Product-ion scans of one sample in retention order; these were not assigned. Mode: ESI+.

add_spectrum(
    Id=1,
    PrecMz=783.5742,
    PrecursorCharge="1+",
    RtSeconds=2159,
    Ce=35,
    peaks=[(283.2131, 14), (310.0710, 7), (459.0692, 14), (487.5314, 11), (500.6536, 24), (502.5215, 100), (503.3975, 33), (510.0336, 10), (520.4963, 36), (521.5147, 71), (522.6052, 9), (535.3156, 11), (554.7434, 7), (598.4893, 22), (600.3256, 12), (600.9589, 15), (642.6138, 7), (669.4670, 12), (679.9540, 11), (698.3334, 16), (704.1712, 11), (752.1232, 33)]
)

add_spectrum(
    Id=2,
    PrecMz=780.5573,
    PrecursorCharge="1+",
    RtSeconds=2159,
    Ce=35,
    peaks=[(410.1915, 23), (422.4231, 39), (500.4329, 31), (502.2871, 100), (518.4112, 83), (520.4676, 56), (541.7514, 12), (595.5062, 13), (597.5529, 36), (618.4312, 10), (619.2936, 14), (620.0659, 12), (621.6132, 13), (669.4436, 41), (680.5240, 26), (682.3587, 17), (694.1296, 15), (697.4174, 49), (723.7314, 16), (734.4103, 11), (762.3859, 67), (763.5085, 22)]
)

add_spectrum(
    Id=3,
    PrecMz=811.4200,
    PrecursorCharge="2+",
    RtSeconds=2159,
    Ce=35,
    peaks=[(666.3080, 9), (666.9655, 3), (680.2879, 37), (680.9896, 13), (723.0438, 10), (728.0884, 6), (736.9505, 100), (788.5130, 21), (793.5601, 6), (802.1774, 4), (994.3586, 2), (995.4681, 3), (1065.4089, 4), (1066.5681, 5), (1164.5332, 6), (1165.5906, 13), (1166.5420, 5), (1221.5972, 3), (1222.5591, 5), (1223.6656, 3)]
)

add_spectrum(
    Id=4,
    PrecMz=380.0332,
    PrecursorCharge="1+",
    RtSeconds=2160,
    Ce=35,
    peaks=[(311.8816, 100)]
)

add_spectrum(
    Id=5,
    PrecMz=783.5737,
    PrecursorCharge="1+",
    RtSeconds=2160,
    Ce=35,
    peaks=[(283.1071, 30), (479.5153, 57), (502.3610, 100), (503.4109, 79), (520.4313, 58), (521.2961, 6), (522.4265, 13), (560.3474, 32), (600.4266, 25), (628.7656, 11), (653.3633, 81), (690.3770, 22), (719.1920, 45), (739.5324, 14), (765.0664, 38)]
)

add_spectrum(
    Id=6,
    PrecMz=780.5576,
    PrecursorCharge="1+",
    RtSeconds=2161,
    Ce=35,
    peaks=[(410.1290, 15), (443.2949, 14), (455.0670, 14), (500.2864, 100), (501.5095, 11), (502.3853, 37), (518.5293, 12), (519.4452, 15), (520.2537, 27), (548.5296, 17), (597.4366, 29), (616.2368, 15), (618.1278, 20), (685.9197, 24), (694.5758, 38), (697.4373, 27), (720.7067, 14), (742.7689, 27), (745.3797, 16), (761.5140, 34), (762.3289, 27), (763.4742, 38)]
)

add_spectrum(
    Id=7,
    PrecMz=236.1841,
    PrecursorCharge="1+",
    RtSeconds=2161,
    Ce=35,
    peaks=[(86.0761, 100), (87.0879, 62)]
)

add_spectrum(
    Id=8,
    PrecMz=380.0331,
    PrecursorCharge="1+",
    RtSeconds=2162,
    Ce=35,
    peaks=[(311.9694, 100)]
)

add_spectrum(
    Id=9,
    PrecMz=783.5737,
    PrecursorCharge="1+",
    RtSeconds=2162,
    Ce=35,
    peaks=[(235.2077, 5), (354.3321, 10), (437.1282, 9), (442.6654, 7), (466.4504, 5), (499.3382, 7), (501.3069, 8), (502.2929, 31), (503.4343, 100), (520.2219, 27), (521.2775, 43), (522.7083, 36), (568.2514, 8), (575.4680, 16), (600.7682, 8), (682.5743, 11), (723.5593, 11), (724.7270, 4), (736.6227, 13), (752.4258, 4), (755.0923, 9), (766.5839, 11)]
)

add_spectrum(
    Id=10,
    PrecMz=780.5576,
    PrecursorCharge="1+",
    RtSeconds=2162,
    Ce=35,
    peaks=[(249.1094, 10), (311.8207, 7), (454.3381, 13), (463.0133, 12), (464.2717, 13), (500.3439, 100), (502.4182, 21), (518.3358, 17), (520.2374, 46), (580.5622, 12), (592.1605, 10), (612.8782, 20), (616.2464, 9), (638.2258, 11), (685.6357, 10), (689.9371, 13), (698.6050, 13), (709.5474, 16), (736.5956, 22), (753.7387, 9), (762.7789, 34), (763.5154, 32)]
)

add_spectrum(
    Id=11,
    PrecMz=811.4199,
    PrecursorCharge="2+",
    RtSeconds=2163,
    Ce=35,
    peaks=[(308.2068, 3), (666.2115, 11), (667.1420, 4), (680.2690, 46), (681.0537, 16), (722.9590, 16), (727.8124, 5), (736.8076, 100), (737.4603, 32), (788.5594, 25), (789.4562, 3), (793.6788, 9), (802.1376, 4), (995.3736, 3), (1065.4531, 5), (1066.4557, 7), (1067.5056, 3), (1164.4493, 8), (1165.4971, 21), (1166.5431, 7), (1221.7306, 3), (1222.5969, 7)]
)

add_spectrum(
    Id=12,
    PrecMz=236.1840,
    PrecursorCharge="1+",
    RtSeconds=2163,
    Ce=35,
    peaks=[(86.0733, 100), (87.0529, 54)]
)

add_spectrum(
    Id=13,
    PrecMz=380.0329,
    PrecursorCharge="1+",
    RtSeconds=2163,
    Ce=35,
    peaks=[(311.9047, 100)]
)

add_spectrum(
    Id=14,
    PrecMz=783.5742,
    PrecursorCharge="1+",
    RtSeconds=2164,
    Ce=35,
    peaks=[(278.1372, 7), (282.9210, 7), (284.1590, 6), (293.1562, 6), (346.7551, 9), (502.3747, 30), (503.3917, 100), (508.7030, 5), (520.2762, 75), (521.5181, 8), (540.4229, 7), (555.5400, 4), (575.5692, 3), (581.9424, 5), (600.2961, 25), (609.3760, 4), (637.1874, 14), (642.3981, 3), (708.7971, 14), (747.9154, 3)]
)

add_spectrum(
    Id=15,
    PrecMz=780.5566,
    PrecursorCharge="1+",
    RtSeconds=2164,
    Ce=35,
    peaks=[(332.2622, 5), (441.3681, 8), (473.3863, 13), (499.1342, 5), (500.3185, 84), (502.2292, 100), (520.3738, 27), (572.3795, 6), (582.5815, 11), (592.1817, 13), (597.6336, 10), (612.1983, 6), (615.7184, 8), (634.3522, 26), (671.5175, 10), (681.3459, 4), (693.5762, 9), (697.7546, 7), (720.8985, 35), (761.6348, 20), (762.4262, 10), (764.7565, 7)]
)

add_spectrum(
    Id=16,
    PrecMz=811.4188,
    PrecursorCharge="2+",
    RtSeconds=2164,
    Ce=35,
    peaks=[(666.4363, 18), (680.2655, 57), (680.9526, 17), (722.7922, 16), (723.4659, 6), (728.0346, 8), (736.7964, 100), (737.4813, 44), (788.3873, 22), (789.1259, 9), (793.2828, 6), (794.0195, 8), (802.0529, 6), (995.4048, 6), (1065.4059, 4), (1066.4341, 10), (1164.5376, 10), (1165.5140, 21), (1166.4404, 7), (1221.6288, 5), (1222.5767, 10), (1223.6282, 4)]
)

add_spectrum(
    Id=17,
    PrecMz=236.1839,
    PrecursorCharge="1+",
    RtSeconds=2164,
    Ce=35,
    peaks=[(86.0791, 100), (87.0653, 58)]
)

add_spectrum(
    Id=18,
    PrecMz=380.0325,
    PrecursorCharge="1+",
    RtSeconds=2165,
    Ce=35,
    peaks=[(311.9064, 100)]
)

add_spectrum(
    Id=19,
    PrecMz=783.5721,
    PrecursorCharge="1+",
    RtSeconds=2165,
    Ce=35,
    peaks=[(279.2202, 9), (283.2602, 8), (293.2997, 15), (311.1086, 6), (389.2111, 8), (443.5181, 6), (502.4451, 100), (503.3051, 66), (505.5812, 15), (520.2555, 41), (521.3441, 22), (522.0649, 13), (539.4539, 4), (552.7559, 12), (554.9551, 5), (559.0738, 33), (600.1147, 19), (648.5609, 3), (697.2599, 7), (725.0052, 6), (765.4421, 7)]
)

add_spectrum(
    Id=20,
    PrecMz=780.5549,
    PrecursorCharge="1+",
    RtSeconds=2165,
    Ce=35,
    peaks=[(340.2346, 11), (464.4818, 37), (488.1215, 13), (492.3415, 23), (500.2500, 100), (502.3352, 52), (503.4777, 16), (518.3259, 40), (520.5200, 38), (553.8054, 97), (566.3806, 36), (582.6240, 20), (597.3810, 27), (599.2092, 12), (618.2385, 21), (639.3129, 23), (679.9218, 13), (687.6271, 37), (689.1769, 55), (721.0996, 23), (728.5877, 20), (762.5963, 80)]
)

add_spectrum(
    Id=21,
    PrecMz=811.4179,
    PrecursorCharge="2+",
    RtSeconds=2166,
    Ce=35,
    peaks=[(666.3508, 15), (667.3210, 2), (680.2145, 49), (681.0457, 14), (722.7934, 11), (723.4174, 5), (736.7626, 100), (737.4622, 39), (788.5512, 22), (793.3192, 2), (794.0147, 9), (802.2671, 5), (994.3667, 3), (995.5023, 2), (1065.3925, 4), (1066.4194, 8), (1164.5465, 7), (1165.5125, 17), (1166.6276, 5), (1221.5605, 3), (1222.5642, 5), (1223.4530, 5)]
)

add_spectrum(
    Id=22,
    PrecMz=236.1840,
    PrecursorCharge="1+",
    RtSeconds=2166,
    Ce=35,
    peaks=[(86.0926, 100), (87.0611, 60)]
)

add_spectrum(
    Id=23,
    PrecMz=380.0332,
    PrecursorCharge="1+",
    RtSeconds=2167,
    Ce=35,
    peaks=[(311.9193, 100)]
)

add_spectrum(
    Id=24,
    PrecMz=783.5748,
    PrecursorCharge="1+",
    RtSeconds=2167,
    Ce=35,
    peaks=[(309.7972, 4), (319.3135, 5), (327.0037, 7), (473.3455, 11), (502.3829, 100), (503.4488, 52), (520.2656, 50), (521.4788, 46), (599.3476, 12), (600.3751, 15), (627.9597, 4), (638.6259, 7), (642.4747, 4), (695.3032, 17), (723.4715, 7), (724.3745, 4), (740.6058, 4), (742.8399, 7), (765.3430, 8), (780.4464, 6)]
)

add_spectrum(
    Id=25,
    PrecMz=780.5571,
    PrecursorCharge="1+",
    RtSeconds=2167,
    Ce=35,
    peaks=[(379.1094, 16), (425.4844, 25), (500.2939, 40), (502.4103, 100), (518.1953, 9), (519.8336, 29), (520.5074, 16), (548.3658, 58), (603.3320, 16), (625.4291, 5), (646.2213, 10), (680.3856, 4), (694.1826, 6), (697.3373, 24), (702.5175, 21), (736.3880, 15), (747.6001, 4), (762.3015, 16), (763.2573, 23)]
)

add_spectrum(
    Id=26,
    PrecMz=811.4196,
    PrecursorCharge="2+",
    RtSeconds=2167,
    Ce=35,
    peaks=[(666.3257, 14), (667.0886, 2), (671.7480, 3), (680.2267, 45), (680.9543, 14), (722.9818, 17), (727.8836, 4), (728.5928, 4), (736.7584, 100), (737.4482, 35), (788.5029, 23), (793.8227, 14), (802.1368, 5), (995.4368, 5), (1065.4801, 5), (1066.5059, 6), (1067.5649, 3), (1164.4602, 8), (1165.5286, 19), (1166.5137, 8), (1221.5601, 3), (1222.5211, 8)]
)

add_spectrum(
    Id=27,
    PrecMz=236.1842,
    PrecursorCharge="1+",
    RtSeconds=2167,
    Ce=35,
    peaks=[(86.0565, 100), (87.0876, 57)]
)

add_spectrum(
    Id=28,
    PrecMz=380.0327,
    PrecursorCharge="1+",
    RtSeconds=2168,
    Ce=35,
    peaks=[(311.9205, 100)]
)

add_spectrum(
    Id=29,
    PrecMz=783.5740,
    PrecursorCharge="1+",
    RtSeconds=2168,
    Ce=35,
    peaks=[(283.1410, 15), (488.9852, 7), (502.3210, 100), (503.4689, 49), (520.5399, 72), (521.6046, 20), (522.5015, 3), (526.4420, 6), (577.9264, 10), (593.3420, 8), (599.3444, 9), (600.6418, 27), (605.3564, 13), (654.6938, 5), (660.8160, 6), (697.1624, 3), (705.5398, 3), (717.3886, 8), (741.6080, 3), (765.3030, 25)]
)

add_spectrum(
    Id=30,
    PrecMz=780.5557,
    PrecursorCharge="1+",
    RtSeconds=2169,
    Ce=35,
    peaks=[(240.0925, 15), (286.9122, 17), (378.3618, 7), (449.1427, 21), (471.2568, 10), (500.3212, 100), (502.3692, 44), (517.9962, 18), (520.2137, 58), (547.4908, 10), (550.4666, 16), (551.3203, 17), (555.4952, 5), (572.2953, 16), (597.2158, 32), (619.3159, 26), (663.3095, 6), (697.2369, 52), (719.8348, 81), (737.3493, 24), (757.2529, 12), (762.2423, 82)]
)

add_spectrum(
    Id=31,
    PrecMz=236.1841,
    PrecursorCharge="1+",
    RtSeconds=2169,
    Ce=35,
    peaks=[(86.1051, 100), (87.1055, 58)]
)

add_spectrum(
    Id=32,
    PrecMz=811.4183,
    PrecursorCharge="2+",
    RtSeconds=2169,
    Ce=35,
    peaks=[(666.2557, 17), (666.9491, 5), (679.8550, 12), (680.4567, 60), (722.9188, 19), (728.4477, 5), (736.7717, 100), (737.4977, 39), (788.3581, 21), (789.0558, 10), (793.2701, 5), (793.9079, 9), (802.2211, 4), (995.4517, 4), (1065.4919, 7), (1066.5330, 7), (1067.5078, 4), (1164.4724, 10), (1165.5310, 20), (1166.5963, 6), (1221.6445, 4), (1222.5485, 9)]
)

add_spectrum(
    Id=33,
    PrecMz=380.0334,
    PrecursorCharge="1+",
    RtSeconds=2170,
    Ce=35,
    peaks=[(311.9640, 100)]
)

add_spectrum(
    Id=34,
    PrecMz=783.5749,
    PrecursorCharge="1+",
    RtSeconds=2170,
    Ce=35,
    peaks=[(283.2747, 10), (325.2338, 9), (468.0834, 6), (499.2181, 9), (502.5503, 54), (503.5043, 91), (518.1581, 11), (520.4404, 100), (521.4202, 22), (522.3585, 23), (563.8787, 24), (573.4434, 10), (585.4996, 13), (598.5668, 6), (622.5042, 11), (652.5464, 29), (708.9884, 19), (722.4327, 6), (737.0744, 11), (741.3190, 10), (751.4539, 5), (765.2331, 16)]
)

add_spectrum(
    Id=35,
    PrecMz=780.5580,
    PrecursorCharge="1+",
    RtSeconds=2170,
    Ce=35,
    peaks=[(381.4453, 14), (401.1134, 11), (441.0038, 16), (500.3615, 100), (502.3385, 30), (518.3312, 41), (529.3244, 4), (552.6277, 29), (597.1656, 43), (597.8500, 11), (653.3574, 13), (659.1779, 43), (694.6074, 21), (697.5390, 17), (710.1951, 20), (714.9078, 3), (719.8478, 21)]
)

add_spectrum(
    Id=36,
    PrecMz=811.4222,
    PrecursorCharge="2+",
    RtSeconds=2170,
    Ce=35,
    peaks=[(308.3263, 2), (666.2386, 11), (679.9088, 12), (680.5280, 33), (723.0482, 9), (727.7906, 3), (728.5447, 4), (736.9384, 100), (737.8952, 2), (788.5546, 19), (793.6742, 7), (802.0214, 3), (995.3824, 3), (1065.4164, 3), (1066.4601, 6), (1164.5010, 5), (1165.5212, 15), (1166.5532, 4), (1222.4792, 6), (1223.4847, 2)]
)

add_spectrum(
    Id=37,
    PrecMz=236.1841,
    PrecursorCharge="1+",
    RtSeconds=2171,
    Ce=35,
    peaks=[(86.0847, 100), (87.0760, 57)]
)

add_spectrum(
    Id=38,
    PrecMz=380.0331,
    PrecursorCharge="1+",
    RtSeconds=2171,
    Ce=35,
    peaks=[(311.9779, 100)]
)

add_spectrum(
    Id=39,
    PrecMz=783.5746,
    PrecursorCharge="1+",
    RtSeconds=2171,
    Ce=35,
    peaks=[(283.2491, 38), (325.1734, 22), (444.4078, 30), (472.0389, 7), (502.5339, 74), (503.4554, 100), (520.5135, 81), (521.3726, 65), (522.3088, 22), (527.0710, 12), (567.8871, 7), (599.3687, 8), (600.6447, 10), (642.6165, 45), (748.2879, 7), (763.9024, 82), (765.6594, 12)]
)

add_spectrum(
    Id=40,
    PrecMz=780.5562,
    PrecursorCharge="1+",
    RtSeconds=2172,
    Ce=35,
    peaks=[(340.3467, 10), (416.2239, 10), (425.4163, 18), (500.4396, 73), (501.7498, 12), (502.4218, 100), (520.4160, 17), (523.2097, 4), (552.1708, 12), (597.4786, 6), (624.0161, 14), (639.3113, 6), (663.2919, 22), (680.4151, 24), (694.1721, 5), (697.2141, 16), (698.5149, 15), (726.6422, 16), (760.8970, 8), (762.4729, 29), (763.8684, 35)]
)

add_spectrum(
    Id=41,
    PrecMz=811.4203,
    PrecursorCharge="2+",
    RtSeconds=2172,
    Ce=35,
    peaks=[(665.8401, 4), (666.4571, 9), (680.3237, 51), (722.2961, 3), (723.1026, 13), (728.1010, 8), (736.4445, 24), (737.1019, 100), (788.3440, 16), (789.0884, 6), (793.6727, 13), (794.5530, 3), (801.8372, 3), (802.5547, 2), (1065.5198, 4), (1066.4929, 5), (1164.4819, 7), (1165.5219, 17), (1166.5055, 6), (1221.5300, 4), (1222.5447, 8), (1223.5718, 3)]
)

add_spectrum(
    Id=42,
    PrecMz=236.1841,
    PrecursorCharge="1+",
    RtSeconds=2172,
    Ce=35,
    peaks=[(86.0901, 100), (87.1657, 61)]
)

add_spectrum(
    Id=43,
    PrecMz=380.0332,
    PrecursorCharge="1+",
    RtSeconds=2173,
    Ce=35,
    peaks=[(311.9694, 100)]
)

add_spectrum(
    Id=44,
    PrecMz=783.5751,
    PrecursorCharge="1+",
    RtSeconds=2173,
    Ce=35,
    peaks=[(333.3470, 6), (447.2557, 6), (502.4836, 99), (503.3987, 29), (505.4075, 11), (510.0720, 10), (520.3789, 100), (521.4069, 62), (522.1948, 9), (522.9957, 6), (573.5761, 14), (600.4552, 7), (642.0638, 6), (645.0009, 36), (665.4851, 37), (685.6207, 7), (686.8276, 7), (689.3980, 14), (727.3314, 14), (740.3328, 7), (748.1915, 21), (765.4384, 14)]
)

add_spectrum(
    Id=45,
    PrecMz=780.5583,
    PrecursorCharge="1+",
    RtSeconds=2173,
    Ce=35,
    peaks=[(278.2068, 11), (403.9326, 12), (443.7726, 28), (469.5521, 21), (470.3632, 14), (500.2042, 100), (500.8896, 12), (502.5186, 38), (519.9647, 45), (520.6616, 30), (549.2141, 14), (556.0969, 14), (597.4610, 34), (613.4352, 36), (639.4705, 17), (668.4307, 14), (693.2611, 35), (698.4697, 33), (699.9480, 19), (758.2803, 58), (762.4551, 21), (763.3817, 30)]
)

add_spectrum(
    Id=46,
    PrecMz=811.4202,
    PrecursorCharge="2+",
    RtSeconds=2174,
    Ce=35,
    peaks=[(308.1696, 3), (666.3872, 13), (680.2150, 45), (681.0131, 17), (722.7548, 12), (723.4370, 4), (728.0033, 6), (736.7505, 100), (737.5523, 36), (788.4608, 24), (789.2926, 3), (793.2845, 5), (794.0244, 11), (994.3804, 3), (995.3547, 4), (1065.4840, 4), (1066.4679, 7), (1164.4568, 5), (1165.5330, 20), (1166.4423, 8), (1221.7898, 3), (1222.5763, 7)]
)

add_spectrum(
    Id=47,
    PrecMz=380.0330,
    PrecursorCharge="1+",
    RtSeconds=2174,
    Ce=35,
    peaks=[(311.9111, 100)]
)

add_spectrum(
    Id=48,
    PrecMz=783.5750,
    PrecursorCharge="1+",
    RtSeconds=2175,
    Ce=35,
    peaks=[(258.3168, 12), (269.1884, 4), (322.3676, 43), (500.3648, 4), (502.4390, 100), (503.1329, 38), (510.4526, 8), (520.4445, 5), (521.3541, 20), (523.5219, 3), (567.8774, 14), (585.0324, 5), (599.5440, 9), (603.3721, 5), (611.4398, 3), (653.4088, 15), (695.6131, 9), (708.8178, 20), (711.9939, 3), (724.3708, 2), (746.3722, 3), (764.7323, 5)]
)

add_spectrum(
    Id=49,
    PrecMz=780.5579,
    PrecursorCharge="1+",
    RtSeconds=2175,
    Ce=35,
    peaks=[(267.1389, 17), (354.1973, 17), (355.4161, 8), (387.6634, 6), (441.2974, 12), (442.1269, 20), (500.2806, 88), (502.4974, 100), (517.8096, 4), (520.3784, 64), (530.4308, 13), (537.4832, 5), (597.4964, 15), (604.2249, 8), (610.5219, 6), (641.1852, 16), (663.1649, 7), (680.2585, 18), (698.5049, 12), (704.4689, 25), (722.1826, 25)]
)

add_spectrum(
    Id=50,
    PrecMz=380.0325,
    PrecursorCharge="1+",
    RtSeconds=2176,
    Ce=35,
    peaks=[(311.9342, 100)]
)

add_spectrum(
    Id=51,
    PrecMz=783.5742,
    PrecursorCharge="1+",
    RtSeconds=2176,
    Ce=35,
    peaks=[(353.4124, 19), (407.8223, 24), (448.0569, 14), (485.3979, 16), (486.8499, 16), (502.3292, 100), (503.4325, 64), (520.3597, 82), (521.3111, 31), (522.4333, 7), (533.6895, 16), (557.3629, 9), (574.1315, 11), (585.3106, 25), (593.4200, 30), (600.4661, 27), (627.2505, 21), (642.5954, 23), (679.5065, 9), (726.7760, 13), (747.0245, 11), (766.5748, 9)]
)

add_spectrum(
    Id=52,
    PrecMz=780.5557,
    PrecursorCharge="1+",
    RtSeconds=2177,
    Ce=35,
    peaks=[(353.3771, 21), (438.2358, 43), (467.3934, 20), (500.2619, 76), (502.3823, 53), (518.6047, 83), (520.0370, 100), (528.1220, 22), (534.0992, 71), (554.0991, 98), (557.2316, 45), (597.7542, 36), (600.7476, 38), (614.2741, 29), (649.0795, 18), (657.3299, 17), (681.6575, 18), (694.6874, 65), (697.6715, 18), (698.2791, 25), (737.6810, 21), (762.3049, 79)]
)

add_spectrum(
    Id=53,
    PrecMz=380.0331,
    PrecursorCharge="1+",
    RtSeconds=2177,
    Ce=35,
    peaks=[(311.9313, 100)]
)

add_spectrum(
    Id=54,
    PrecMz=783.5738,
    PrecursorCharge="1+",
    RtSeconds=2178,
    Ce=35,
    peaks=[(314.2206, 71), (397.2598, 5), (422.3759, 21), (425.2106, 11), (502.2935, 58), (503.3973, 20), (520.3701, 100), (521.5880, 57), (539.7483, 30), (551.0668, 11), (559.4441, 40), (642.4623, 13), (671.4885, 44), (697.4958, 20), (718.0048, 27), (740.4569, 37)]
)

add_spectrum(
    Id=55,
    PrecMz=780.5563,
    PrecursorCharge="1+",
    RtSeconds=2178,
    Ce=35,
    peaks=[(453.0685, 14), (469.1944, 7), (500.1360, 100), (502.3116, 32), (518.0275, 4), (518.7300, 20), (520.4974, 18), (552.1460, 9), (553.7405, 13), (572.3533, 22), (597.4773, 16), (665.9535, 3), (694.4252, 3), (697.3641, 18), (743.7542, 2)]
)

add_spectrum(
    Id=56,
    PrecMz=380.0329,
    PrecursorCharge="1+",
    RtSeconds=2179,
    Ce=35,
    peaks=[(311.9681, 100)]
)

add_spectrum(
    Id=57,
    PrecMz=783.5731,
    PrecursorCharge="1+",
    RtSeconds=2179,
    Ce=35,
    peaks=[(262.1487, 16), (284.2037, 9), (313.3187, 23), (408.0167, 12), (422.3113, 8), (447.5150, 11), (472.3280, 13), (502.4865, 77), (503.5774, 100), (520.1324, 42), (521.4240, 98), (522.2089, 18), (557.1770, 27), (568.3899, 18), (600.4565, 29), (646.3669, 24), (662.4877, 20), (685.6169, 12), (703.7871, 9), (741.4986, 12), (747.6402, 9), (765.1572, 26)]
)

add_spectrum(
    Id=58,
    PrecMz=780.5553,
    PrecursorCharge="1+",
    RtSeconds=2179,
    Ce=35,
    peaks=[(312.1963, 23), (331.1293, 38), (441.2374, 9), (486.8596, 22), (492.4790, 25), (498.5870, 14), (500.3640, 100), (502.3077, 95), (511.2121, 22), (518.2821, 66), (520.2637, 62), (551.3885, 18), (560.8968, 31), (571.3384, 13), (576.2009, 16), (597.7751, 8), (598.4382, 37), (608.4786, 12), (616.8389, 29), (681.6005, 20), (708.3148, 7), (762.7467, 67)]
)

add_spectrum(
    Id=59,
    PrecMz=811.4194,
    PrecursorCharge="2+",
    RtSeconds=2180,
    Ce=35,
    peaks=[(666.1811, 12), (666.9251, 3), (680.1988, 51), (680.9355, 12), (722.7620, 12), (723.4819, 6), (727.9149, 5), (736.7438, 100), (737.4498, 27), (788.3041, 17), (789.0638, 7), (793.2977, 4), (794.0536, 7), (802.0464, 3), (995.3978, 4), (1065.4204, 3), (1066.5144, 8), (1164.4897, 7), (1165.4768, 17), (1166.4536, 5), (1221.4749, 3), (1222.5488, 9)]
)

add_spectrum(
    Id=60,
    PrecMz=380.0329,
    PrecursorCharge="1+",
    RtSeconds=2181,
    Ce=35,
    peaks=[(311.9086, 100)]
)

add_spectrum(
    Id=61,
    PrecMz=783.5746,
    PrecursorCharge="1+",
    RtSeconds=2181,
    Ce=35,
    peaks=[(284.3406, 19), (436.9622, 14), (443.2869, 6), (500.5078, 17), (502.4788, 100), (503.5253, 64), (509.2919, 5), (518.4598, 5), (520.2269, 34), (521.3654, 28), (522.5966, 10), (559.0903, 9), (598.3448, 5), (599.3522, 13), (600.1439, 8), (609.7692, 7), (644.2321, 10), (651.5291, 7), (657.2071, 5), (671.3666, 10), (697.3123, 11), (737.5491, 12)]
)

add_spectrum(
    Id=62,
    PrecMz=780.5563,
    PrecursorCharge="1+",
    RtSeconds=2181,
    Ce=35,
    peaks=[(309.2775, 25), (436.7936, 5), (494.3784, 9), (500.3330, 100), (502.5164, 57), (518.3004, 18), (520.3491, 57), (548.2288, 24), (549.2752, 7), (568.2451, 21), (618.6828, 28), (682.3464, 9), (691.3234, 6), (694.1074, 17), (697.4144, 39), (712.6305, 5), (736.5488, 4), (762.3578, 84)]
)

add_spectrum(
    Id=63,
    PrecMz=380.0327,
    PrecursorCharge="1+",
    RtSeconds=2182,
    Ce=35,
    peaks=[(311.9382, 100)]
)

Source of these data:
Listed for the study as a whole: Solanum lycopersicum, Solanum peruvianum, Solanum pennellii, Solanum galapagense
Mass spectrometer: LTQ-FT (Thermo Fisher Scientific)
Sample: organism: Solanum habrochaites; tissue: fruit; cultivar: LA1777
Data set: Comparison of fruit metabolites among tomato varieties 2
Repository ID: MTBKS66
